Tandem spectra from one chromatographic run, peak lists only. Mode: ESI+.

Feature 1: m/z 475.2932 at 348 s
MZ: [473.3120,365.1779,364.1657,363.1617,308.1016,307.0987,252.0354,251.0320]
height: [4,8,23,63,25,100,16,98]

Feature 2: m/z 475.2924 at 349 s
MZ: [419.2286,364.1676,363.1628,308.0999,307.0981,269.0451,252.0354,251.0324]
height: [4,25,83,24,89,4,14,100]

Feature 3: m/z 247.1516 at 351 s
MZ: [172.0945,165.0910,154.0484,148.0633,124.0596,120.0527,107.0314,103.0212,98.0295]
height: [5,8,14,14,100,25,8,6,11]

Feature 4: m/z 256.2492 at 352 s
MZ: [256.2487,130.9765,130.0945,116.0800,102.0609,88.0430,82.0315,74.0247]
height: [100,3,3,6,10,12,3,3]

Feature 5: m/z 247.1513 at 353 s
MZ: [154.0509,148.0629,125.0638,124.0600,120.0545,107.0301,103.0245,98.0288,83.0271,70.0300]
height: [18,24,5,100,25,9,6,6,12,5]

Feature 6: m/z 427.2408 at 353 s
MZ: [427.2392,315.1070,312.2886,311.2825]
height: [31,9,17,100]

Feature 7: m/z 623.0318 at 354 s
MZ: [623.0319,558.0141,541.0048,540.0043,477.9861,475.9898,457.9777,455.9833,415.9673,413.9703,395.9604,393.9636,353.9478,351.9522,331.9436,291.9269,290.9151,289.9312,287.9341,269.9243]
height: [90,31,9,100,40,20,6,20,15,14,4,23,4,8,13,4,5,6,4,5]

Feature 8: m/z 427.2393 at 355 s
MZ: [427.2399,315.1082,312.2853,311.2823,301.1283,167.0834,146.0933]
height: [35,14,14,100,4,9,5]

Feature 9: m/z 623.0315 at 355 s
MZ: [623.0313,558.0150,541.0060,540.0040,477.9852,475.9896,457.9768,455.9827,415.9659,413.9691,395.9578,393.9630,373.9568,353.9467,351.9516,333.9403,331.9442,291.9254,290.9166,289.9297,287.9349,269.9239]
height: [88,37,10,100,38,27,7,23,15,14,4,27,5,5,9,4,15,5,6,7,4,6]

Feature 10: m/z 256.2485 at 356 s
MZ: [256.2486,158.1314,116.0799,102.0616,88.0436]
height: [100,5,7,13,10]

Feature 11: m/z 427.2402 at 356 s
MZ: [427.2359,312.2908,311.2821,301.1252,167.0798]
height: [14,10,100,5,7]

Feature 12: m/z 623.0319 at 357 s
MZ: [623.0322,558.0153,541.0063,540.0040,478.9832,477.9859,475.9893,457.9811,455.9828,415.9667,413.9712,393.9644,373.9562,353.9467,351.9518,331.9442,290.9171,289.9305,269.9224,125.9638]
height: [89,34,9,100,4,37,22,5,21,14,14,25,5,6,9,14,5,6,4,5]

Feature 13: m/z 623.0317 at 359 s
MZ: [623.0318,558.0154,541.0072,540.0038,477.9848,475.9902,455.9824,415.9666,413.9691,393.9631,353.9479,351.9499,331.9444,329.9466,289.9295]
height: [100,34,9,98,39,23,18,13,14,21,5,8,12,5,6]

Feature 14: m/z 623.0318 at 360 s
MZ: [623.0320,558.0156,541.0073,540.0040,477.9852,475.9884,457.9781,455.9821,415.9666,413.9706,395.9599,393.9633,391.9681,373.9565,353.9474,351.9507,333.9392,331.9425,309.9400,291.9283,290.9140,289.9312,287.9350,269.9237,125.9645]
height: [89,31,10,100,36,24,6,21,18,15,5,23,4,5,6,9,4,15,4,5,5,7,5,5,5]

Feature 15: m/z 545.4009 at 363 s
MZ: [545.3998,370.3316,369.3285,267.1063]
height: [100,14,4,3]

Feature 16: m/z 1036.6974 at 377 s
MZ: [1036.6956,1018.6799,711.4566,695.4991,686.4515,685.4498,667.4442,597.4311,596.4272,578.4193,572.3706,554.3488,484.3418,483.3379,465.3282,442.2710,441.2661,395.2591,371.2530,370.2513,352.2416,342.1949,328.1786,326.2310,245.1684,229.1027,227.1582,201.1033]
height: [72,11,14,16,38,100,13,10,21,15,9,17,12,33,27,9,41,11,9,20,24,14,18,15,11,10,15,10]

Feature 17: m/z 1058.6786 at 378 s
MZ: [1058.6781,172.9993]
height: [100,2]

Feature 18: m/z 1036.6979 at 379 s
MZ: [1036.7000,1018.6804,924.6147,923.6124,695.4938,686.4494,685.4508,677.4861,667.4506,598.3651,597.4300,596.4244,578.4166,554.3572,484.3402,483.3425,465.3269,459.2777,442.2732,441.2673,370.2497,352.2392,342.1950,328.1750,326.2342,229.1033,227.1583,199.1630]
height: [57,12,10,18,11,34,100,10,11,10,11,22,9,18,9,25,26,9,9,41,13,18,9,25,9,12,17,14]

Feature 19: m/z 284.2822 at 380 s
MZ: [284.2823,158.1330,102.0603,88.0429]
height: [100,5,7,16]

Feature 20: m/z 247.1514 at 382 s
MZ: [165.0896,154.0530,148.0626,125.0604,124.0600,120.0542,107.0291,98.0278,83.0276]
height: [12,10,28,4,100,13,10,6,5]

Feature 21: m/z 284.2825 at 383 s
MZ: [284.2815,121.0747,116.0782,102.0601,100.0456,88.0437,83.0507]
height: [100,4,3,11,4,5,3]

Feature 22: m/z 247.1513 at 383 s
MZ: [172.0921,154.0503,148.0635,124.0600,120.0531,107.0304,83.0266]
height: [7,7,18,100,24,8,6]

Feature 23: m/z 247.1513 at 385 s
MZ: [165.0911,154.0551,149.0640,148.0648,125.0611,124.0592,120.0530,107.0307]
height: [11,5,4,31,5,100,16,10]

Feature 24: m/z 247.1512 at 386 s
MZ: [172.0893,165.0893,154.0481,148.0616,125.0646,124.0598,121.0547,120.0520,107.0317,103.0235,98.0288,83.0280]
height: [6,10,8,31,6,100,4,13,9,4,4,6]

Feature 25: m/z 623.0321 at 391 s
MZ: [623.0319,558.0154,541.0059,540.0042,477.9854,475.9901,457.9774,455.9822,415.9655,413.9716,395.9592,393.9637,353.9469,351.9514,331.9442,329.9476,290.9146,289.9311,287.9362,269.9236,125.9648]
height: [80,31,8,100,39,23,7,21,12,18,4,25,4,9,12,4,5,7,5,5,5]

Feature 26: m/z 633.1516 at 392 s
MZ: [633.1484,361.0136,359.0586,357.0587,356.0609,355.0559,301.0456,299.0510,286.9980,284.9962,282.0352,261.0926,225.0237,91.0261]
height: [100,3,2,8,5,4,4,4,4,2,2,2,3,2]

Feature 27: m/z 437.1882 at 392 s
MZ: [437.1888,435.3057]
height: [100,6]

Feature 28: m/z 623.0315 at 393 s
MZ: [623.0316,558.0147,541.0061,540.0038,478.9853,477.9850,475.9890,457.9803,455.9840,415.9652,413.9706,395.9603,393.9632,353.9457,351.9502,331.9434,290.9148,289.9309,287.9342]
height: [93,30,9,100,4,38,24,6,18,11,15,4,21,6,8,12,4,9,5]

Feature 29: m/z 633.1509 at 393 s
MZ: [633.1503,373.0954,361.0164,360.0194,359.0548,359.0184,358.0664,357.0598,356.0593,355.0616,344.0034,341.0039,301.0515,300.0504,299.0501,286.9961,285.9998,284.9991,283.0395,268.9803,266.9857,227.0209,226.0277,225.0317,224.0470,223.0467,167.0333,73.0111]
height: [100,2,2,1,1,1,1,8,4,4,1,1,3,1,3,2,2,2,1,1,1,2,1,2,2,2,1,2]

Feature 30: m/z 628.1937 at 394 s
MZ: [625.0304,429.0824,373.0765,372.0941,371.0915,361.0190,360.0202,359.0193,358.0591,357.0596,356.0620,355.0603,301.0471,300.0517,299.0493,297.0702,286.9967,285.9972,284.9972,281.0386,266.9852,226.0262,225.0272,224.0476,223.0460,167.0336,149.0210,73.0116]
height: [5,7,6,8,17,6,9,28,6,20,35,100,8,12,58,5,6,9,47,14,10,5,24,12,58,8,6,10]

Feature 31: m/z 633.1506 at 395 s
MZ: [633.1506,373.0881,362.0158,361.0199,360.0220,359.0188,358.0628,357.0596,356.0618,355.0621,343.0066,341.0097,305.0026,301.0476,300.0504,299.0483,286.9958,285.9996,284.9976,281.0387,266.9839,227.0226,226.0259,225.0412,224.0480,223.0473,149.0185,73.0101]
height: [100,1,1,2,1,1,2,8,4,6,1,1,1,4,2,3,3,2,2,1,1,2,1,3,2,4,1,1]

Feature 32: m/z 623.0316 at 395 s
MZ: [623.0319,558.0151,541.0071,540.0039,477.9864,475.9893,457.9788,455.9825,415.9670,413.9713,393.9640,355.0602,353.9461,351.9503,333.9412,331.9452,329.9481,289.9309,287.9363,269.9243]
height: [91,33,9,100,33,24,6,19,14,12,24,6,5,7,4,12,5,7,4,5]

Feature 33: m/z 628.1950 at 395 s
MZ: [625.0354,431.0817,429.0842,372.0920,371.0919,361.0193,360.0225,359.0200,357.0590,356.0619,355.0607,341.0067,303.0121,301.0466,300.0502,299.0494,297.0695,286.9965,285.9980,284.9974,281.0367,266.9840,226.0276,225.0272,224.0490,223.0461,149.0204,73.0130]
height: [6,5,8,7,23,8,13,31,28,42,100,8,7,10,19,57,8,9,16,54,15,10,6,39,17,60,9,8]

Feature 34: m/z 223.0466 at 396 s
MZ: [208.9931,208.0126,207.0144,190.9811,96.9064]
height: [100,11,71,57,14]

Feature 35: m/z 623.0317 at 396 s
MZ: [623.0312,558.0154,541.0078,540.0038,477.9854,475.9891,457.9794,455.9825,415.9664,413.9713,395.9604,393.9631,373.9576,355.0606,353.9485,351.9511,333.9388,331.9439,291.9267,289.9303,287.9361,269.9232]
height: [82,29,9,100,37,23,7,21,14,14,5,22,5,5,4,9,4,13,4,8,4,5]

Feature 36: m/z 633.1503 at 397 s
MZ: [633.1499,431.0765,373.0879,372.0956,362.0195,361.0171,360.0213,359.0256,358.0590,357.0616,356.0603,355.0592,343.0093,301.0473,300.0471,299.0478,286.9923,285.9960,284.9985,283.0386,281.0374,268.9882,266.9864,227.0247,226.0245,225.0270,224.0473,223.0468]
height: [100,1,3,1,1,3,2,2,3,12,5,5,1,4,2,4,3,2,3,1,1,1,2,3,2,3,4,5]

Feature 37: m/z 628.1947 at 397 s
MZ: [429.0826,373.0839,372.0917,371.0939,361.0206,360.0195,359.0199,357.0600,356.0613,355.0605,341.0081,303.0107,301.0501,300.0516,299.0503,297.0704,286.9933,285.9976,284.9975,281.0391,266.9857,226.0280,225.0253,224.0470,223.0468,167.0320,149.0205,73.0116]
height: [9,6,6,23,6,7,21,23,47,100,6,6,9,13,58,9,7,9,52,13,9,6,35,13,64,10,7,8]

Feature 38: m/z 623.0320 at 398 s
MZ: [623.0307,558.0152,541.0064,540.0043,477.9853,475.9900,457.9784,455.9818,415.9663,413.9698,395.9587,393.9635,373.9545,353.9455,351.9524,333.9393,331.9442,329.9487,291.9272,289.9315,287.9351,269.9240,125.9648]
height: [86,31,8,100,37,24,8,20,15,17,5,23,4,5,10,5,15,4,5,7,5,5,5]

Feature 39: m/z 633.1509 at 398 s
MZ: [633.1517,631.4832,358.0592,357.0583,356.0619,355.0623,299.0476,286.9948,285.9979,224.0504,223.0515]
height: [100,4,4,4,5,6,7,7,5,4,8]

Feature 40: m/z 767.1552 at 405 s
MZ: [767.1547,752.1451,751.1473,750.1472,749.1439,381.2924,194.9865]
height: [100,7,6,14,15,3,3]

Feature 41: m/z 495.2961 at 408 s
MZ: [495.2957,441.2107,137.0358]
height: [100,5,7]

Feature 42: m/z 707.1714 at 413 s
MZ: [707.1699,567.4984,431.0822,430.0819,429.0791,373.0851,371.0955,362.0201,361.0208,360.0207,359.0204,358.0598,357.0595,356.0617,355.0604,341.0084,301.0465,300.0516,299.0510,286.9933,285.9991,284.9963,227.0240,225.0275,224.0513,223.0440,167.0337,149.0250]
height: [100,2,1,1,1,1,2,1,5,3,2,1,8,6,6,2,3,1,6,2,2,5,1,2,1,4,1,1]

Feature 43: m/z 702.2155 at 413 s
MZ: [431.0807,430.0851,429.0835,373.0794,372.0926,371.0942,361.0176,360.0186,359.0211,358.0600,357.0599,356.0614,355.0614,341.0071,301.0508,300.0503,299.0508,297.0710,284.9975,281.0372,266.9853,226.0237,225.0249,224.0469,223.0469,167.0333,149.0182,73.0127]
height: [9,11,30,6,7,26,10,21,41,8,16,35,100,12,6,16,54,13,34,9,10,6,23,8,37,6,8,6]

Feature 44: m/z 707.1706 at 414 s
MZ: [707.1701,431.0806,429.0881,373.0849,371.0913,361.0183,360.0215,359.0602,359.0199,358.0595,357.0615,356.0623,355.0610,343.0056,341.0091,301.0483,300.0489,299.0489,286.9985,285.9941,284.9981,283.0364,281.0423,266.9860,225.0443,224.0466,223.0474,167.0329]
height: [100,2,1,2,2,5,3,1,3,3,8,5,7,1,1,2,3,5,1,1,4,1,1,1,2,2,4,1]

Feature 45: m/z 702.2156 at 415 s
MZ: [445.1159,431.0804,430.0800,429.0827,373.0787,372.0925,371.0910,361.0187,360.0192,359.0206,357.0581,356.0617,355.0605,341.0078,301.0490,300.0518,299.0507,297.0702,285.9974,284.9972,281.0391,266.9861,225.0262,224.0463,223.0466,167.0333,149.0205,73.0113]
height: [5,5,7,20,5,8,23,10,13,46,14,29,100,13,7,13,44,9,8,29,12,9,18,9,34,11,6,8]

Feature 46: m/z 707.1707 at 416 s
MZ: [707.1697,432.0862,431.0785,373.0893,372.0916,362.0233,361.0197,360.0204,359.0200,358.0605,357.0580,356.0620,355.0600,343.0044,301.0495,300.0526,299.0495,286.9942,285.9958,284.9971,282.0362,281.0370,227.0253,225.0446,224.0466,223.0465,167.0336,73.0114]
height: [100,2,3,2,1,2,5,2,4,3,9,5,7,2,3,4,5,2,2,3,2,2,2,3,2,5,2,2]

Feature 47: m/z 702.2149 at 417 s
MZ: [445.1150,430.0819,429.0841,373.0780,372.0929,371.0934,361.0166,360.0214,359.0209,358.0603,357.0568,356.0618,355.0613,341.0097,301.0498,300.0525,299.0502,297.0699,286.9935,285.9979,284.9969,281.0406,266.9875,225.0262,224.0482,223.0464,167.0324,149.0209]
height: [5,9,23,6,9,24,10,14,46,6,26,43,100,13,10,15,58,9,6,12,25,12,6,22,8,50,12,12]

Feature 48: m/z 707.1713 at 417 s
MZ: [707.1685,705.5432,567.4929,431.0806,373.0976,371.0932,361.0184,360.0223,359.0192,358.0577,357.0589,356.0601,355.0615,343.0080,301.0455,300.0464,299.0531,286.9930,285.9958,284.9984,281.0382,268.9704,266.9858,225.0445,225.0241,224.0447,223.0449,73.0106]
height: [100,2,2,4,2,2,6,3,5,2,9,7,6,2,4,2,4,3,1,3,2,2,2,3,3,4,4,2]

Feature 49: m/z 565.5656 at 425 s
MZ: [328.3329,327.3283,312.2949,311.3004,310.2998,309.3159,299.2932,284.2832,283.2669,282.2666,281.2817]
height: [5,23,5,25,100,13,25,6,18,89,17]

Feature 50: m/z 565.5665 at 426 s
MZ: [565.5634,328.3317,327.3273,312.3123,311.3039,310.2972,309.3135,299.2931,284.2750,283.2686,282.2676,281.2833]
height: [10,6,15,6,25,93,15,26,4,16,100,17]

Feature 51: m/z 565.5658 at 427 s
MZ: [563.3965,328.3342,327.3265,312.3107,311.3002,310.3000,309.3130,300.2938,299.2957,284.2805,283.2667,282.2664,281.2817]
height: [5,7,21,9,29,88,24,4,20,7,27,100,17]

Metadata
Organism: Staphylococcus sp.
Mass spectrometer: impact HD
Sample: material: culture extract of skin isolate; medium: TSB; setting: human skin isolate; extract: SPE HLB, 100% MeOH elution
Project: Human Skin Microbiome Isolates
Tags: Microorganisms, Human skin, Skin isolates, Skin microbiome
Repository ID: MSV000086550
